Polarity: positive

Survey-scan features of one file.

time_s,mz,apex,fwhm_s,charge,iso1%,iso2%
1043,631.585,6.7e1,17,-,-,-
1043,158.965,6.7e1,21,-,-,-
1043,661.631,6.5e1,27,-,-,-
1043,352.355,6.2e1,3,-,-,-
1043,603.551,5.7e1,9,-,-,-
1043,455.312,4.8e1,6,-,-,-
1043,546.503,3.9e1,8,-,-,-
1043,599.514,3.8e1,7,-,-,-
1043,699.644,3.2e1,5,-,-,-
1043,498.500,2.9e1,13,-,-,-
1043,754.699,2.7e1,3,-,-,-
1044,567.560,5.5e1,14,-,-,-
1044,563.526,5.1e1,8,-,-,-
1044,641.585,5.1e1,3,-,-,-
1044,526.530,4.8e1,10,-,-,-
1044,561.504,4.7e1,5,-,-,-
1044,615.545,4.4e1,3,-,-,-
1044,556.581,2.9e1,5,-,-,-
1044,401.937,2.9e1,3,-,-,-
1044,544.479,2.6e1,8,-,-,-
1044,638.644,9.3e1,2,1,40,-
1044,552.548,7.6e1,4,-,-,-
1044,623.625,6.7e1,10,-,-,-
1044,692.684,6.6e1,3,-,-,-
1044,579.546,6.2e1,4,-,-,-
1044,581.574,5.8e1,7,-,-,-
1044,700.665,5.2e1,8,-,-,-
1044,589.536,4.9e1,7,-,-,-
1044,508.478,3.8e1,12,-,-,-
1044,612.643,2.8e1,3,-,-,-
1045,676.652,8.7e1,6,-,-,-
1045,660.628,7.8e1,6,-,-,-
1045,616.573,7.2e1,6,-,-,-
1045,562.536,5.9e1,12,-,-,-
1045,714.669,5.4e1,10,-,-,-
1045,696.665,5.0e1,4,-,-,-
1045,549.511,4.4e1,17,-,-,-
1045,695.646,3.9e1,6,-,-,-
1045,758.717,3.8e1,6,-,-,-
1045,611.631,3.6e1,6,-,-,-
1045,690.678,9.3e1,7,-,-,-
1045,624.628,8.0e1,4,-,-,-
1045,678.674,7.8e1,14,-,-,-
1045,644.510,5.9e1,4,-,-,-
1045,600.542,5.0e1,13,-,-,-
1045,728.671,4.1e1,6,-,-,-
1045,597.615,3.9e1,4,-,-,-
1045,657.613,3.8e1,5,-,-,-
1045,484.486,2.3e1,4,-,-,-
1046,670.625,5.8e1,9,-,-,-
1046,748.706,5.0e1,5,-,-,-
1046,703.681,4.3e1,7,-,-,-
1046,510.497,4.0e1,20,-,-,-
1046,1040.492,3.3e1,3,-,-,-
1046,533.476,2.6e1,7,-,-,-
1046,1223.744,2.3e1,3,-,-,-
1046,707.396,7.9e1,4,-,-,-
1046,748.435,7.9e1,3,-,-,-
1046,788.456,5.9e1,3,-,-,-
1046,774.481,5.3e1,3,-,-,-
1046,146.982,3.4e1,23,-,-,-
1046,683.627,3.4e1,8,-,-,-
1046,886.625,3.3e1,2,-,-,-
1046,666.362,2.9e1,3,-,-,-
1046,972.495,2.3e1,3,-,-,-
1047,726.452,9.7e1,4,-,-,-
1047,805.468,9.3e1,4,-,-,-
1047,725.403,9.2e1,2,-,-,-
1047,765.441,9.1e1,3,-,-,-
1047,686.503,6.9e1,5,-,-,-
1047,933.495,6.4e1,3,1,75,-
1047,839.451,6.3e1,3,-,-,-
1047,617.566,5.6e1,3,-,-,-
1047,716.694,5.4e1,4,-,-,-
1047,705.379,4.4e1,2,-,-,-
1047,712.661,3.8e1,5,-,-,-
1047,1069.466,3.1e1,4,-,-,-
1047,487.363,2.9e1,4,-,-,-
1047,837.536,2.9e1,4,-,-,-
1047,528.551,2.4e1,8,-,-,-
1047,1001.489,7.7e1,4,-,-,-
1047,536.514,6.1e1,21,-,-,-
1047,1221.742,6.0e1,5,-,-,-
1047,560.516,4.2e1,2,-,-,-
1047,561.513,4.1e1,4,-,-,-
1047,570.594,3.7e1,3,-,-,-
1047,719.703,3.3e1,5,-,-,-
1047,764.704,2.7e1,3,-,-,-
1047,496.493,2.4e1,2,-,-,-
1048,650.649,9.4e1,12,-,-,-
1048,609.608,7.3e1,12,-,-,-
1048,631.579,5.9e1,3,-,-,-
1048,642.587,5.8e1,27,-,-,-
1048,665.664,5.3e1,4,-,-,-
1048,645.508,3.1e1,3,-,-,-
1048,737.695,2.5e1,4,-,-,-
1048,566.560,9.2e1,23,-,-,-
1048,704.679,7.2e1,5,-,-,-
1048,524.509,5.5e1,6,-,-,-
1048,961.578,4.7e1,5,-,-,-
1048,701.656,4.4e1,7,-,-,-
1048,732.719,4.1e1,8,-,-,-
1048,587.519,3.9e1,3,-,-,-
1048,539.522,3.8e1,4,-,-,-
1048,494.467,3.0e1,5,-,-,-
1048,514.531,2.3e1,13,-,-,-
1049,664.651,8.1e1,4,-,-,-
1049,619.585,6.7e1,6,-,-,-
1049,668.630,5.9e1,4,-,-,-
1049,598.622,3.7e1,6,-,-,-
1049,652.668,7.6e1,6,-,-,-
1049,688.664,7.4e1,5,-,-,-
1049,579.555,7.4e1,12,-,-,-
1049,633.611,6.9e1,5,-,-,-
1049,607.599,6.7e1,3,-,-,-
1049,621.600,6.7e1,15,-,-,-
1049,635.617,6.1e1,3,-,-,-
1049,724.686,6.0e1,7,-,-,-
1049,657.607,5.7e1,6,-,-,-
1049,273.170,4.3e1,4,-,-,-
1049,535.486,4.2e1,5,-,-,-
1049,728.687,4.1e1,5,-,-,-
1049,510.493,4.0e1,4,-,-,-
1049,570.585,3.9e1,4,-,-,-
1049,587.526,3.8e1,7,-,-,-
1049,520.479,3.2e1,5,-,-,-
1049,506.470,2.8e1,11,-,-,-
1049,507.460,2.7e1,10,-,-,-
1049,525.503,2.5e1,5,-,-,-
1050,615.561,5.8e1,5,-,-,-
1050,563.535,5.6e1,3,-,-,-
1050,656.603,5.5e1,9,-,-,-
1050,670.612,5.4e1,11,-,-,-
1050,700.671,5.3e1,5,-,-,-
1050,589.536,5.1e1,13,-,-,-
1050,722.694,5.0e1,5,-,-,-
1050,553.545,4.6e1,15,-,-,-
1050,569.588,3.6e1,8,-,-,-
1050,641.572,3.6e1,9,-,-,-
1050,535.502,3.1e1,9,-,-,-
1050,542.560,3.0e1,9,-,-,-
1050,652.654,9.4e1,3,-,-,-
1050,638.648,9.1e1,16,-,-,-
1050,605.575,6.5e1,3,-,-,-
1050,684.631,5.6e1,11,-,-,-
1050,560.509,5.4e1,5,-,-,-
1050,730.702,4.3e1,6,-,-,-
1050,413.268,3.6e1,5,-,-,-
1050,518.458,3.2e1,7,-,-,-
1050,215.128,2.9e1,4,-,-,-
1050,498.897,2.6e1,5,-,-,-
1051,646.621,8.6e1,18,-,-,-
1051,706.682,7.0e1,3,-,-,-
1051,631.586,6.7e1,8,-,-,-
1051,716.682,5.8e1,9,-,-,-
1051,577.546,5.6e1,13,-,-,-
1051,601.540,5.4e1,5,-,-,-
1051,600.548,4.7e1,4,-,-,-
1051,711.652,3.2e1,5,-,-,-
1051,765.722,2.4e1,4,-,-,-
1051,621.612,7.1e1,7,-,-,-
1051,540.547,6.6e1,27,-,-,-
1051,548.518,5.6e1,2,-,-,-
1051,685.630,4.3e1,6,-,-,-
1051,698.653,4.2e1,3,-,-,-
1051,671.622,4.1e1,9,-,-,-
1051,717.676,3.6e1,5,-,-,-
1051,699.646,3.6e1,5,-,-,-
1051,741.850,2.6e1,4,-,-,-
1051,784.748,2.2e1,4,-,-,-
1052,610.614,8.3e1,9,-,-,-
1052,550.532,6.8e1,13,-,-,-
1052,661.634,6.6e1,5,-,-,-
1052,617.564,6.4e1,10,-,-,-
1052,588.541,6.1e1,18,-,-,-
1052,572.511,4.4e1,13,-,-,-
1052,597.608,3.5e1,7,-,-,-
1052,580.571,9.0e1,22,-,-,-
1052,638.636,8.5e1,7,-,-,-
1052,564.549,8.5e1,3,-,-,-
1052,672.633,7.7e1,21,-,-,-
1052,645.599,6.2e1,4,-,-,-
1052,562.525,6.2e1,10,-,-,-
1052,686.653,6.0e1,4,-,-,-
1052,628.569,5.1e1,16,-,-,-
1052,561.508,3.6e1,4,-,-,-
1052,701.668,3.0e1,4,-,-,-
1052,886.627,2.3e1,6,-,-,-
1052,570.490,2.3e1,6,-,-,-
1053,592.573,9.7e1,23,-,-,-
1053,552.546,9.0e1,10,-,-,-
1053,644.599,7.3e1,13,-,-,-
1053,694.661,7.1e1,5,-,-,-
1053,704.678,7.0e1,7,-,-,-
1053,688.659,6.9e1,6,-,-,-
1053,658.619,6.8e1,12,-,-,-
1053,565.540,5.3e1,20,-,-,-
1053,617.574,5.0e1,4,-,-,-
1053,534.494,4.9e1,17,-,-,-
1053,563.522,4.7e1,19,-,-,-
1053,583.589,4.3e1,8,-,-,-
1053,533.479,3.3e1,10,-,-,-
1053,748.758,2.8e1,3,-,-,-
1053,715.670,2.8e1,7,-,-,-
1053,498.493,2.3e1,6,-,-,-
1053,692.684,7.7e1,9,-,-,-
1053,595.585,6.9e1,12,-,-,-
1053,591.559,6.3e1,8,-,-,-
1053,659.619,5.7e1,18,-,-,-
1053,338.343,5.1e1,5,-,-,-
1053,736.718,4.6e1,3,-,-,-
1053,546.494,4.2e1,7,-,-,-
1053,710.662,4.1e1,2,-,-,-
1053,229.142,4.0e1,14,-,-,-
1053,752.726,3.8e1,3,-,-,-
1053,556.565,3.3e1,7,-,-,-
1053,541.560,2.8e1,4,-,-,-
1053,555.557,2.7e1,5,-,-,-
1053,519.447,2.4e1,4,-,-,-
1053,768.722,2.2e1,8,-,-,-
1053,518.471,2.2e1,4,-,-,-
1054,664.663,8.5e1,13,-,-,-
1054,592.581,7.8e1,4,-,-,-
1054,593.578,6.1e1,11,-,-,-
1054,182.189,4.5e1,5,-,-,-
1054,719.682,3.8e1,4,-,-,-
1054,573.516,3.4e1,8,-,-,-
1054,532.474,2.9e1,7,-,-,-
1054,733.730,2.4e1,5,-,-,-
1054,678.669,8.5e1,4,-,-,-
1054,538.530,6.6e1,36,-,-,-
1054,603.560,6.4e1,12,-,-,-
1054,683.619,4.9e1,6,-,-,-
1054,129.988,4.8e1,20,-,-,-
1054,522.497,4.6e1,24,-,-,-
1054,689.658,4.4e1,10,-,-,-
1054,304.974,3.7e1,7,-,-,-
1054,532.487,2.9e1,5,-,-,-
1055,619.588,6.4e1,14,-,-,-
1055,677.655,5.2e1,3,-,-,-
1055,712.654,4.1e1,7,-,-,-
1055,601.530,3.7e1,3,-,-,-
1055,740.695,3.4e1,12,-,-,-
1055,737.706,2.9e1,7,-,-,-
1055,1023.656,2.1e1,4,-,-,-
1055,201.232,8.0e1,4,-,-,-
1055,128.142,5.9e1,3,-,-,-
1055,623.630,5.4e1,7,-,-,-
1055,781.181,3.5e1,2,-,-,-
1055,587.538,3.1e1,5,-,-,-
1055,520.487,2.9e1,7,-,-,-
1055,834.692,2.3e1,3,-,-,-
1056,750.714,4.8e1,6,-,-,-
1056,273.166,4.7e1,22,-,-,-
1056,730.688,4.6e1,5,-,-,-
1056,102.127,6.3e1,6,-,-,-
1056,649.627,5.4e1,4,-,-,-
1056,602.554,5.2e1,2,-,-,-
1056,736.704,5.1e1,3,-,-,-
1056,105.955,4.5e1,6,-,-,-
1056,961.591,3.1e1,8,-,-,-
1056,530.843,3.1e1,4,-,-,-
1056,510.500,2.7e1,7,-,-,-
1056,597.506,2.7e1,7,-,-,-
1057,674.651,5.3e1,4,-,-,-
1057,764.731,3.7e1,5,-,-,-
1057,186.150,3.3e1,6,-,-,-
1057,902.714,2.4e1,5,-,-,-
1057,666.817,5.0e1,7,-,-,-
1057,687.636,4.7e1,7,-,-,-
1057,728.679,4.1e1,3,-,-,-
1057,559.481,3.1e1,6,-,-,-
1057,722.920,2.7e1,5,-,-,-
1057,102.090,2.4e1,15,-,-,-
1057,841.803,2.3e1,3,-,-,-
1057,217.103,2.2e1,7,-,-,-
1058,576.546,5.9e1,2,-,-,-
1058,141.137,3.7e1,4,-,-,-
1058,749.692,3.0e1,3,-,-,-
1058,776.711,2.4e1,3,-,-,-
1059,906.814,7.6e1,3,-,-,-
1059,631.591,5.2e1,6,-,-,-
1059,413.266,4.4e1,5,-,-,-
1059,766.731,4.3e1,11,-,-,-
1059,537.519,3.3e1,5,-,-,-
1059,572.502,3.2e1,5,-,-,-
1059,648.622,8.6e1,6,-,-,-
1059,722.681,6.5e1,10,-,-,-
1059,741.872,5.8e1,11,-,-,-
1059,657.598,4.4e1,9,-,-,-
1059,574.521,3.8e1,10,-,-,-
1060,537.917,6.0e1,4,-,-,-
1060,685.634,4.3e1,5,-,-,-
1060,520.481,3.4e1,9,-,-,-
1060,326.871,3.0e1,4,-,-,-
1060,632.596,8.1e1,4,-,-,-
1060,1042.800,7.8e1,10,-,-,-
1060,656.610,6.1e1,4,-,-,-
1060,1178.772,6.0e1,6,-,-,-
1060,550.526,5.7e1,9,-,-,-
1060,1221.741,3.6e1,7,1,89,-
1060,778.714,2.6e1,5,-,-,-
1060,1482.673,2.4e1,5,-,-,-
1061,469.924,8.4e1,12,-,-,-
1061,1110.780,7.2e1,6,-,-,-
1061,802.786,6.5e1,9,1,36,-
1061,645.590,5.6e1,4,-,-,-
1061,1314.724,4.5e1,3,-,-,-
1061,1285.773,2.8e1,5,-,-,-
1061,612.644,2.7e1,4,-,-,-
1061,1414.671,2.4e1,9,-,-,-
1061,647.618,7.4e1,9,-,-,-
1061,682.644,5.6e1,6,-,-,-
1061,665.676,4.5e1,9,-,-,-
1061,762.738,4.4e1,6,-,-,-
1061,583.592,4.3e1,7,-,-,-
1061,565.544,4.1e1,3,-,-,-
1061,601.535,3.6e1,4,-,-,-
1061,609.452,3.5e1,7,-,-,-
1061,521.469,3.2e1,9,-,-,-
1061,1045.772,3.1e1,7,-,-,-
1061,338.337,2.9e1,4,-,-,-
1061,771.835,2.9e1,6,-,-,-
1062,1006.750,5.8e1,9,-,-,-
1062,562.532,5.5e1,6,-,-,-
1062,748.699,4.7e1,9,-,-,-
1062,542.570,2.3e1,7,-,-,-
1062,564.549,7.2e1,4,-,-,-
1062,631.585,6.3e1,9,-,-,-
1062,734.789,6.1e1,6,-,-,-
1062,877.842,5.6e1,9,-,-,-
1062,643.585,5.1e1,8,-,-,-
1062,738.699,5.1e1,7,-,-,-
1062,1074.735,4.8e1,10,-,-,-
1062,1246.752,4.5e1,8,-,-,-
1062,611.617,3.8e1,4,-,-,-
1062,1221.762,3.7e1,4,-,-,-
1062,506.466,2.4e1,5,-,-,-
1062,907.829,2.3e1,8,-,-,-
1062,961.571,2.1e1,5,-,-,-
1063,809.857,5.6e1,5,-,-,-
1063,587.515,3.9e1,8,-,-,-
1063,701.671,3.7e1,3,-,-,-
1063,510.492,2.9e1,3,-,-,-
1063,512.517,2.9e1,7,-,-,-
1063,559.492,2.8e1,8,-,-,-
1063,803.780,2.8e1,8,-,-,-
1063,722.413,2.3e1,9,2,69,-
1063,676.663,6.9e1,4,1,69,-
1063,1013.816,5.1e1,10,-,-,-
1063,609.468,4.7e1,7,-,-,-
1063,1246.772,4.7e1,8,-,-,-
1063,572.512,3.9e1,7,-,-,-
1063,526.524,3.9e1,6,-,-,-
1063,555.569,2.6e1,7,-,-,-
1063,556.576,2.6e1,3,-,-,-
1063,1217.784,2.5e1,4,-,-,-
1063,533.473,2.4e1,6,-,-,-
1063,294.941,2.1e1,7,-,-,-
1064,664.651,9.2e1,12,-,-,-
1064,564.537,6.8e1,5,-,-,-
1064,605.566,6.5e1,3,3,97,-
1064,670.617,5.6e1,12,-,-,-
1064,537.909,5.5e1,5,-,-,-
1064,724.678,5.1e1,8,-,-,-
1064,822.508,4.7e1,8,-,-,-
1064,586.528,4.6e1,25,-,-,-
1064,600.537,4.3e1,5,-,-,-
1064,1142.727,3.3e1,6,-,-,-
1064,960.584,2.7e1,5,-,-,-
1064,778.731,2.2e1,4,-,-,-
1064,692.695,6.7e1,6,-,-,-
1064,623.619,5.7e1,3,-,-,-
1064,401.938,5.7e1,16,-,-,-
1064,700.661,5.1e1,13,-,-,-
1064,627.553,4.6e1,10,-,-,-
1064,629.573,4.5e1,4,-,-,-
1064,694.715,4.3e1,4,-,-,-
1064,683.628,4.0e1,5,-,-,-
1064,537.510,3.3e1,6,-,-,-
1064,546.507,2.4e1,4,-,-,-
1064,567.890,2.2e1,5,-,-,-
1065,604.576,7.9e1,7,-,-,-
1065,688.656,7.4e1,6,1,58,-
1065,644.604,7.1e1,12,-,-,-
1065,633.600,6.7e1,9,-,-,-
1065,666.663,6.6e1,5,-,-,-
1065,651.647,6.2e1,13,-,-,-
1065,591.554,6.2e1,6,-,-,-
1065,697.641,4.7e1,6,-,-,-
1065,945.834,4.6e1,10,-,-,-
1065,668.608,4.2e1,6,-,-,-
1065,754.702,3.5e1,4,-,-,-
1065,535.494,2.9e1,10,-,-,-
1065,636.634,9.5e1,9,-,-,-
1065,646.611,8.9e1,8,-,-,-
1065,690.666,8.1e1,11,-,-,-
1065,680.662,7.3e1,3,-,-,-
1065,576.540,7.3e1,8,-,-,-
1065,658.610,6.9e1,13,-,-,-
